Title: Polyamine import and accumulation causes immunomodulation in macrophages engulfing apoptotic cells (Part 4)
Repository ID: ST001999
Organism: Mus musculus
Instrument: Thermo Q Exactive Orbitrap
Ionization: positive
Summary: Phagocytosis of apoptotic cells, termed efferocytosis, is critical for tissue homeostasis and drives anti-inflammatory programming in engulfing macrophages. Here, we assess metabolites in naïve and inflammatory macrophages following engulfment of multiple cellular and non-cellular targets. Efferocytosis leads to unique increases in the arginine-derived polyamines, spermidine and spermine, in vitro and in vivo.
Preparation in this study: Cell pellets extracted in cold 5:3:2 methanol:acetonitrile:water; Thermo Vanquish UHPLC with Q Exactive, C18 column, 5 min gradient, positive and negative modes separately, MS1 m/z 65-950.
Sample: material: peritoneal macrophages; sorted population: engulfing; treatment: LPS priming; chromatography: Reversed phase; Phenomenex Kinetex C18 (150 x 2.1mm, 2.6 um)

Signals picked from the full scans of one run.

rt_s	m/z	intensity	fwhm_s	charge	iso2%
209	86.037	8.2e4	4	-	-
209	181.108	7.7e4	27	-	-
209	139.050	6.5e4	18	-	-
209	130.061	5.8e4	2	-	-
209	167.101	3.9e4	18	-	-
209	97.059	3.6e4	4	-	-
209	197.066	3.4e4	23	-	-
209	106.040	3.0e4	3	-	-
209	169.072	2.8e4	3	-	-
209	154.093	2.2e4	4	-	-
209	150.127	3.1e4	10	-	-
209	207.124	3.0e4	7	-	-
209	250.177	2.8e4	7	-	-
209	122.096	2.4e4	13	-	-
209	100.112	6.6e4	22	-	-
209	680.478	4.2e4	7	-	-
209	65.020	3.7e4	3	-	-
209	681.481	3.6e4	4	-	-
209	103.087	2.8e4	6	-	-
209	122.048	2.6e4	2	-	-
209	169.144	2.4e4	4	-	-
210	663.451	2.8e4	7	-	-
210	117.066	1.0e6	17	1	-
210	84.056	4.5e5	32	-	-
210	156.077	3.1e5	31	-	-
210	100.060	2.8e5	5	-	-
210	82.053	2.6e5	6	-	-
210	112.063	2.3e5	32	-	-
210	158.092	9.3e4	24	-	-
210	242.283	5.2e4	3	-	-
210	86.080	5.0e4	9	-	-
210	685.433	4.3e4	4	-	-
210	114.079	3.0e4	3	-	-
210	385.177	2.9e4	3	-	-
210	192.124	2.9e4	5	-	-
210	162.066	2.1e4	15	-	-
210	139.074	3.9e5	32	-	-
210	96.064	7.8e4	12	-	-
210	86.037	7.2e4	2	-	-
210	140.087	6.5e4	13	-	-
210	113.076	6.2e4	2	-	-
210	83.072	5.4e4	3	-	-
210	100.068	5.1e4	3	-	-
210	165.089	4.8e4	29	-	-
210	83.082	4.7e4	7	-	-
210	128.045	3.8e4	14	-	-
210	190.108	3.5e4	4	-	-
210	125.058	3.4e4	10	-	-
210	83.025	3.3e4	3	-	-
210	199.180	3.1e4	21	-	-
210	168.125	3.1e4	22	-	-
210	166.108	2.6e4	8	-	-
210	118.065	2.4e4	6	-	-
210	204.124	2.1e4	15	-	-
210	126.094	2.0e4	3	-	-
210	126.055	1.8e4	3	-	-
211	186.087	2.8e4	5	-	-
211	180.100	4.7e4	12	-	-
211	137.058	4.2e4	3	-	-
211	83.040	3.8e4	12	-	-
211	83.083	2.9e4	2	-	-
212	391.283	1.3e5	3	1	-
212	140.077	6.8e4	8	-	-
212	155.129	4.6e4	2	-	-
212	176.118	4.2e4	18	-	-
212	438.318	2.6e4	2	-	-
212	228.195	2.5e4	10	-	-
212	413.265	2.6e5	2	1	-
212	151.074	6.0e4	27	-	-
212	140.118	5.4e4	7	-	-
212	178.108	4.6e4	15	-	-
212	122.067	3.9e4	15	-	-
212	111.075	3.7e4	6	-	-
212	114.103	2.9e4	8	-	-
212	804.545	2.5e4	2	-	-
212	144.113	2.4e4	24	-	-
212	112.095	2.0e4	19	-	-
212	157.080	2.0e4	10	-	-
212	149.023	1.9e4	3	-	-
212	142.134	1.9e4	3	-	-
212	83.052	6.0e4	2	-	-
212	83.049	2.7e4	3	-	-
212	126.093	1.9e4	3	-	-
212	184.075	1.9e4	4	-	-
213	72.045	9.9e5	7	1	-
213	74.048	4.1e5	24	-	-
213	80.050	3.7e5	3	-	-
213	102.055	1.8e5	28	-	-
213	129.066	1.6e5	32	-	-
213	127.050	1.6e5	31	-	-
213	116.058	1.5e5	15	-	-
213	98.048	1.3e5	31	-	-
213	70.066	1.2e5	10	-	-
213	98.060	8.2e4	3	-	-
213	82.066	7.3e4	5	-	-
213	79.030	7.1e4	25	-	-
213	86.037	7.0e4	3	-	-
213	181.072	6.9e4	18	-	-
213	93.045	6.8e4	6	-	-
213	104.035	6.4e4	8	-	-
